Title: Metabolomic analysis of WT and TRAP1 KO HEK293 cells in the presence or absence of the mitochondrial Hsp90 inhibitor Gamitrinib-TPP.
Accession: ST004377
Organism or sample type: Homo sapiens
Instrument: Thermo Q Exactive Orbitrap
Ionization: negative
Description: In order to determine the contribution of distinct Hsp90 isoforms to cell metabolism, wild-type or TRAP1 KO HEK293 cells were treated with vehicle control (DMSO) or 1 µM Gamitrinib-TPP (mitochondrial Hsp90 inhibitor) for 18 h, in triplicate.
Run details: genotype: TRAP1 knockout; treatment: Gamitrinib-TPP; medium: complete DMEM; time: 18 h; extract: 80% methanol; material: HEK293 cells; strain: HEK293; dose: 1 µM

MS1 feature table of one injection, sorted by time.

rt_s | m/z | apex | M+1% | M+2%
655 | 248.054 | 5.0e4 | - | -
655 | 229.083 | 4.9e4 | - | -
655 | 215.093 | 4.6e4 | - | -
655 | 259.005 | 4.4e4 | - | -
656 | 152.884 | 4.0e5 | - | -
656 | 150.887 | 3.8e5 | - | -
656 | 210.842 | 2.4e5 | - | -
656 | 201.077 | 2.1e5 | - | -
656 | 154.881 | 1.6e5 | - | -
656 | 208.845 | 1.4e5 | - | -
656 | 174.954 | 1.4e5 | - | -
656 | 132.043 | 1.2e5 | - | -
656 | 320.092 | 1.2e5 | - | -
656 | 212.839 | 1.2e5 | - | -
656 | 218.049 | 1.2e5 | - | -
656 | 246.020 | 1.1e5 | - | -
656 | 203.093 | 1.0e5 | - | -
656 | 316.027 | 1.0e5 | - | -
656 | 169.098 | 1.0e5 | - | -
656 | 150.002 | 9.2e4 | - | -
656 | 302.082 | 8.6e4 | - | -
656 | 406.902 | 8.1e4 | - | -
656 | 272.795 | 7.6e4 | - | -
656 | 209.938 | 6.6e4 | - | -
656 | 206.049 | 6.5e4 | - | -
656 | 168.836 | 6.3e4 | - | -
656 | 231.028 | 5.8e4 | - | -
656 | 219.088 | 5.7e4 | - | -
656 | 172.044 | 5.2e4 | - | -
656 | 139.999 | 4.5e4 | - | -
656 | 128.031 | 4.5e4 | - | -
657 | 268.801 | 4.0e5 | - | -
657 | 270.798 | 2.4e5 | - | -
657 | 95.025 | 2.1e5 | - | -
657 | 169.020 | 2.0e5 | - | -
657 | 266.804 | 2.0e5 | - | -
657 | 299.025 | 1.9e5 | - | -
657 | 284.775 | 1.5e5 | - | -
657 | 203.056 | 1.4e5 | - | -
657 | 140.072 | 1.1e5 | - | -
657 | 110.001 | 1.1e5 | - | -
657 | 386.039 | 9.9e4 | - | -
657 | 411.088 | 8.7e4 | - | -
657 | 286.772 | 8.3e4 | - | -
657 | 226.002 | 8.1e4 | - | -
657 | 282.778 | 7.0e4 | - | -
657 | 231.088 | 6.9e4 | - | -
657 | 162.023 | 5.7e4 | - | -
657 | 168.914 | 5.6e4 | - | -
657 | 226.817 | 5.2e4 | - | -
657 | 298.028 | 5.0e4 | - | -
657 | 172.830 | 4.8e4 | - | -
657 | 188.093 | 3.7e4 | - | -
658 | 348.087 | 1.3e5 | - | -
658 | 171.066 | 1.0e5 | - | -
658 | 128.018 | 7.4e4 | - | -
658 | 436.852 | 5.6e4 | - | -
658 | 84.951 | 3.3e4 | - | -
660 | 116.973 | 3.7e5 | - | -
660 | 131.957 | 1.6e5 | - | -
660 | 133.954 | 6.9e4 | - | -
660 | 254.882 | 6.3e4 | - | -
660 | 170.833 | 6.1e4 | - | -
660 | 248.961 | 5.2e4 | - | -
660 | 154.934 | 4.0e4 | - | -
660 | 91.029 | 3.1e4 | - | -
661 | 189.005 | 2.4e5 | - | -
661 | 319.027 | 1.9e5 | - | -
661 | 246.964 | 7.2e4 | - | -
662 | 576.033 | 1.2e5 | - | -
662 | 191.002 | 8.3e4 | - | -
662 | 106.041 | 5.5e4 | - | -
662 | 385.975 | 2.9e4 | - | -
662 | 156.912 | 2.6e4 | - | -
663 | 698.088 | 3.7e5 | 31 | 39
663 | 720.071 | 2.3e5 | 30 | 33
663 | 170.997 | 1.3e5 | - | -
663 | 208.925 | 1.1e5 | - | -
663 | 155.071 | 9.1e4 | - | -
663 | 154.015 | 6.9e4 | - | -
663 | 480.991 | 6.0e4 | - | -
663 | 297.973 | 4.8e4 | - | -
663 | 578.030 | 4.4e4 | - | -
663 | 210.923 | 3.7e4 | - | -
663 | 835.996 | 3.5e4 | - | -
663 | 103.004 | 3.4e4 | - | -
663 | 120.032 | 3.1e4 | - | -
664 | 540.054 | 2.6e5 | 17 | -
664 | 423.032 | 1.5e5 | - | -
664 | 180.088 | 1.2e5 | - | -
664 | 778.033 | 6.3e4 | - | -
664 | 482.988 | 5.5e4 | - | -
664 | 780.030 | 5.3e4 | - | -
664 | 339.087 | 5.3e4 | - | -
664 | 127.077 | 4.6e4 | - | -
664 | 381.048 | 3.8e4 | - | -
664 | 76.781 | 3.7e4 | - | -
664 | 171.041 | 3.6e4 | - | -
664 | 233.155 | 3.6e4 | - | -
664 | 170.013 | 3.3e4 | - | -
664 | 140.047 | 3.0e4 | - | -
664 | 173.057 | 2.8e4 | - | -
664 | 186.077 | 2.5e4 | - | -
666 | 365.073 | 4.2e5 | 11 | 32
666 | 425.029 | 9.5e4 | - | -
666 | 318.077 | 7.5e4 | - | -
666 | 615.242 | 7.0e4 | - | -
666 | 432.130 | 6.4e4 | - | -
666 | 154.928 | 5.2e4 | - | -
666 | 340.024 | 5.0e4 | - | -
666 | 370.110 | 4.3e4 | - | -
666 | 97.030 | 3.3e4 | - | -
666 | 439.006 | 3.1e4 | - | -
666 | 159.041 | 3.0e4 | - | -
666 | 312.823 | 2.7e4 | - | -
667 | 225.099 | 2.3e5 | - | -
667 | 263.125 | 8.1e4 | - | -
667 | 343.082 | 7.8e4 | - | -
667 | 307.041 | 6.9e4 | - | -
667 | 208.943 | 6.4e4 | - | -
667 | 142.026 | 4.9e4 | - | -
667 | 209.938 | 4.6e4 | - | -
667 | 481.080 | 4.1e4 | - | -
667 | 143.083 | 4.0e4 | - | -
667 | 128.072 | 3.1e4 | - | -
667 | 208.855 | 2.9e4 | - | -
667 | 137.987 | 2.8e4 | - | -
668 | 321.130 | 1.5e5 | - | -
668 | 279.908 | 3.8e4 | - | -
668 | 329.076 | 3.7e4 | - | -
668 | 142.009 | 3.3e4 | - | -
668 | 360.088 | 2.8e4 | - | -
669 | 140.012 | 6.2e4 | - | -
669 | 238.093 | 4.1e4 | - | -
669 | 131.091 | 3.8e4 | - | -
669 | 277.911 | 3.8e4 | - | -
669 | 139.040 | 2.9e4 | - | -
669 | 272.007 | 2.6e4 | - | -
669 | 119.031 | 2.6e4 | - | -
671 | 210.939 | 1.3e5 | - | -
671 | 89.022 | 3.3e4 | - | -
671 | 284.990 | 3.3e4 | - | -
672 | 194.906 | 2.8e5 | - | -
672 | 235.954 | 2.5e5 | - | -
672 | 159.066 | 2.0e5 | - | -
672 | 268.902 | 9.7e4 | - | -
672 | 231.099 | 9.7e4 | - | -
672 | 208.945 | 9.2e4 | - | -
672 | 303.997 | 8.1e4 | - | -
672 | 150.023 | 5.8e4 | - | -
672 | 233.924 | 5.3e4 | - | -
672 | 366.886 | 5.3e4 | - | -
672 | 221.950 | 4.4e4 | - | -
672 | 195.906 | 4.4e4 | - | -
672 | 208.948 | 3.3e4 | - | -
672 | 119.947 | 2.8e4 | - | -
672 | 168.067 | 2.4e4 | - | -
673 | 272.055 | 3.1e5 | 10 | -
673 | 163.991 | 2.5e5 | - | -
673 | 294.037 | 7.0e4 | - | -
673 | 219.953 | 6.3e4 | - | -
673 | 378.089 | 5.3e4 | - | -
673 | 220.887 | 4.7e4 | - | -
673 | 270.899 | 4.6e4 | - | -
673 | 328.025 | 4.5e4 | - | -
673 | 238.082 | 3.6e4 | - | -
673 | 303.001 | 2.8e4 | - | -
673 | 89.027 | 2.8e4 | - | -
673 | 119.039 | 2.5e4 | - | -
675 | 355.978 | 9.6e4 | - | -
675 | 289.909 | 8.4e4 | - | -
675 | 313.931 | 5.8e4 | - | -
675 | 124.991 | 4.7e4 | - | -
675 | 344.019 | 3.8e4 | - | -
675 | 289.019 | 3.4e4 | - | -
675 | 208.009 | 3.3e4 | - | -
675 | 117.039 | 3.2e4 | - | -
675 | 446.152 | 3.0e4 | - | -
675 | 189.013 | 2.8e4 | - | -
675 | 212.062 | 2.5e4 | - | -
676 | 231.060 | 3.5e5 | - | -
676 | 173.958 | 1.5e5 | - | -
676 | 285.987 | 1.2e5 | - | -
676 | 364.889 | 1.1e5 | - | -
676 | 686.109 | 1.0e5 | - | -
676 | 210.065 | 7.5e4 | - | -
676 | 115.051 | 6.2e4 | - | -
676 | 182.013 | 6.1e4 | - | -
676 | 116.929 | 6.1e4 | - | -
676 | 143.021 | 5.5e4 | - | -
676 | 310.902 | 4.9e4 | - | -
676 | 272.884 | 4.8e4 | - | -
676 | 234.921 | 4.5e4 | - | -
676 | 174.993 | 3.7e4 | - | -
676 | 376.102 | 2.9e4 | - | -
676 | 162.031 | 2.6e4 | - | -
677 | 186.038 | 2.8e5 | - | -
677 | 243.028 | 1.3e5 | - | -
677 | 279.000 | 1.3e5 | 25 | -
677 | 410.043 | 1.2e5 | - | -
677 | 279.998 | 8.8e4 | - | -
677 | 223.020 | 8.0e4 | - | -
677 | 192.088 | 6.8e4 | - | -
677 | 269.942 | 6.1e4 | - | -
677 | 268.042 | 3.8e4 | - | -
677 | 337.968 | 3.4e4 | - | -
677 | 154.995 | 3.3e4 | - | -
677 | 144.042 | 3.1e4 | - | -
677 | 166.054 | 2.7e4 | - | -
678 | 131.083 | 1.9e5 | - | -
678 | 135.045 | 1.3e5 | - | -
678 | 274.052 | 1.2e5 | - | -
678 | 388.014 | 7.3e4 | - | -
678 | 181.010 | 4.7e4 | - | -
678 | 440.054 | 4.1e4 | - | -
678 | 155.035 | 3.9e4 | - | -
678 | 284.099 | 3.9e4 | - | -
678 | 254.961 | 3.7e4 | - | -
678 | 292.016 | 3.3e4 | - | -
678 | 324.047 | 2.7e4 | - | -
678 | 182.046 | 2.6e4 | - | -
680 | 386.017 | 1.6e5 | - | -
680 | 299.038 | 1.5e5 | - | -
680 | 249.055 | 1.2e5 | - | -
680 | 135.020 | 5.1e4 | - | -
680 | 197.056 | 4.9e4 | - | -
680 | 166.015 | 4.4e4 | - | -
680 | 336.899 | 3.9e4 | - | -
680 | 265.148 | 3.7e4 | - | -
680 | 222.098 | 3.4e4 | - | -
680 | 84.009 | 3.3e4 | - | -
680 | 385.975 | 3.2e4 | - | -
680 | 299.074 | 3.1e4 | - | -
680 | 156.013 | 2.9e4 | - | -
680 | 129.970 | 2.8e4 | - | -
680 | 100.986 | 2.7e4 | - | -
680 | 90.011 | 2.5e4 | - | -
681 | 94.981 | 3.8e5 | - | -
681 | 346.056 | 1.7e5 | - | -
681 | 679.115 | 1.1e5 | - | -
681 | 95.976 | 9.5e4 | - | -
681 | 377.002 | 8.3e4 | - | -
681 | 410.062 | 8.0e4 | - | -
681 | 395.013 | 4.8e4 | - | -
681 | 215.056 | 4.2e4 | - | -
681 | 432.044 | 3.8e4 | - | -
681 | 174.947 | 2.7e4 | - | -
682 | 657.131 | 1.8e5 | 20 | -
682 | 126.020 | 1.4e5 | - | -
682 | 299.025 | 1.2e5 | - | -
682 | 241.012 | 1.1e5 | - | -
682 | 187.061 | 1.1e5 | - | -
682 | 426.036 | 5.1e4 | - | -
682 | 190.015 | 4.3e4 | - | -
682 | 176.039 | 4.1e4 | - | -
682 | 118.041 | 3.5e4 | - | -
682 | 156.042 | 3.3e4 | - | -
682 | 152.047 | 3.2e4 | - | -
682 | 159.103 | 2.9e4 | - | -
682 | 149.061 | 2.7e4 | - | -
683 | 74.025 | 2.4e5 | - | -
683 | 283.264 | 2.0e5 | - | -
683 | 344.033 | 1.6e5 | - | -
683 | 350.041 | 1.2e5 | - | -
683 | 341.109 | 7.2e4 | - | -
683 | 179.035 | 5.3e4 | - | -
683 | 964.231 | 4.8e4 | - | -
683 | 325.184 | 4.4e4 | - | -
683 | 298.028 | 3.9e4 | - | -
683 | 170.082 | 3.4e4 | - | -
684 | 338.067 | 2.1e5 | - | -
684 | 401.130 | 1.1e5 | - | -
684 | 302.045 | 6.2e4 | - | -
684 | 158.989 | 4.6e4 | - | -
684 | 323.109 | 4.3e4 | - | -
684 | 142.996 | 4.0e4 | - | -
684 | 155.010 | 3.6e4 | - | -
684 | 673.103 | 3.5e4 | - | -
686 | 511.125 | 1.9e5 | - | -
686 | 324.084 | 9.1e4 | - | -
686 | 157.006 | 7.5e4 | - | -
686 | 151.040 | 5.7e4 | - | -
686 | 942.249 | 5.4e4 | - | -
686 | 819.225 | 5.4e4 | - | -
686 | 840.208 | 5.1e4 | - | -
686 | 178.973 | 4.8e4 | - | -
686 | 354.062 | 4.0e4 | - | -
686 | 160.007 | 3.8e4 | - | -
686 | 185.057 | 3.6e4 | - | -
687 | 205.072 | 3.1e5 | 11 | -
687 | 76.521 | 2.3e5 | - | -
687 | 87.045 | 8.8e4 | - | -
687 | 129.092 | 8.8e4 | - | -
687 | 320.056 | 8.4e4 | - | -
687 | 318.077 | 8.3e4 | - | -
687 | 89.007 | 5.8e4 | - | -
687 | 651.121 | 5.4e4 | - | -
687 | 142.015 | 4.6e4 | - | -
687 | 169.062 | 4.2e4 | - | -
687 | 404.054 | 4.2e4 | - | -
687 | 281.027 | 4.1e4 | - | -
687 | 169.087 | 3.9e4 | - | -
687 | 151.051 | 3.8e4 | - | -
687 | 979.316 | 3.1e4 | - | -
687 | 123.902 | 3.1e4 | - | -
687 | 331.073 | 2.9e4 | - | -
688 | 228.064 | 3.3e5 | - | -
688 | 796.240 | 2.0e5 | 44 | 21
688 | 156.999 | 1.8e5 | - | -
688 | 403.060 | 8.4e4 | - | -
688 | 173.057 | 5.5e4 | - | -
688 | 217.072 | 4.9e4 | - | -
688 | 324.094 | 3.7e4 | - | -
688 | 177.034 | 3.1e4 | - | -
688 | 243.077 | 3.1e4 | - | -
688 | 694.200 | 3.0e4 | - | -
689 | 74.025 | 2.3e5 | - | -
689 | 157.087 | 1.5e5 | - | -
689 | 818.223 | 1.3e5 | - | -
689 | 78.959 | 1.1e5 | - | -
689 | 305.936 | 1.1e5 | - | -
689 | 306.106 | 1.0e5 | - | -
689 | 306.214 | 7.5e4 | - | -
689 | 330.054 | 7.4e4 | - | -
689 | 425.146 | 7.2e4 | - | -
689 | 383.131 | 5.1e4 | - | -
689 | 254.079 | 4.9e4 | - | -
689 | 319.071 | 3.3e4 | - | -
689 | 87.055 | 3.0e4 | - | -
690 | 306.095 | 4.1e5 | 12 | -
690 | 136.991 | 1.9e5 | - | -
690 | 307.061 | 1.0e5 | - | -
690 | 351.094 | 7.8e4 | - | -
690 | 257.176 | 6.7e4 | - | -
690 | 122.985 | 5.5e4 | - | -
692 | 123.057 | 5.7e4 | - | -
692 | 680.168 | 5.1e4 | - | -
692 | 216.013 | 4.9e4 | - | -
692 | 256.237 | 4.8e4 | - | -
692 | 356.104 | 3.6e4 | - | -
693 | 175.061 | 1.6e5 | - | -
693 | 127.040 | 1.4e5 | - | -
693 | 243.099 | 1.3e5 | - | -
693 | 658.184 | 1.3e5 | - | -
693 | 157.026 | 7.5e4 | - | -
693 | 123.009 | 7.3e4 | - | -
693 | 88.012 | 6.0e4 | - | -
693 | 116.043 | 5.8e4 | - | -
693 | 184.062 | 5.7e4 | - | -
693 | 167.997 | 5.2e4 | - | -
693 | 258.062 | 4.2e4 | - | -
693 | 244.001 | 4.0e4 | - | -
693 | 145.014 | 3.6e4 | - | -
694 | 475.112 | 2.8e5 | 23 | -
694 | 497.094 | 2.0e5 | 22 | -
694 | 242.985 | 2.0e5 | - | -
694 | 101.036 | 6.9e4 | - | -
694 | 434.087 | 6.2e4 | - | -
694 | 100.040 | 5.7e4 | - | -
694 | 82.041 | 5.7e4 | - | -
695 | 488.162 | 1.4e5 | - | -
695 | 146.021 | 1.0e5 | - | -
695 | 171.020 | 8.0e4 | - | -
695 | 311.169 | 5.4e4 | - | -
695 | 519.075 | 2.8e4 | - | -
696 | 196.029 | 1.4e5 | - | -
696 | 114.056 | 1.4e5 | - | -
696 | 431.091 | 1.2e5 | - | -
696 | 128.031 | 1.2e5 | - | -
696 | 615.131 | 1.1e5 | - | -
696 | 193.035 | 9.9e4 | - | -
696 | 468.129 | 6.6e4 | - | -
696 | 244.014 | 6.0e4 | - | -
696 | 129.033 | 5.4e4 | - | -
696 | 301.081 | 4.9e4 | - | -
697 | 92.975 | 4.1e5 | - | -
697 | 146.033 | 2.7e5 | - | -
697 | 127.040 | 1.7e5 | - | -
697 | 476.165 | 1.3e5 | - | -
697 | 157.062 | 9.1e4 | - | -
697 | 167.108 | 8.1e4 | - | -
697 | 637.113 | 6.0e4 | - | -
697 | 289.068 | 5.8e4 | - | -
697 | 798.206 | 2.6e4 | - | -
699 | 227.015 | 3.5e5 | - | -
699 | 103.040 | 2.1e5 | - | -
699 | 126.031 | 2.0e5 | - | -
699 | 368.063 | 8.3e4 | - | -
699 | 131.986 | 5.6e4 | - | -
699 | 152.035 | 5.4e4 | - | -
699 | 659.236 | 4.6e4 | - | -
699 | 470.129 | 2.7e4 | - | -
699 | 136.052 | 2.6e4 | - | -
700 | 111.020 | 3.6e5 | - | -
700 | 86.025 | 1.7e5 | - | -
700 | 441.099 | 1.3e5 | - | -
700 | 152.002 | 9.0e4 | - | -
700 | 197.097 | 6.5e4 | - | -
701 | 116.072 | 3.6e5 | - | -
701 | 124.007 | 3.6e5 | - | -
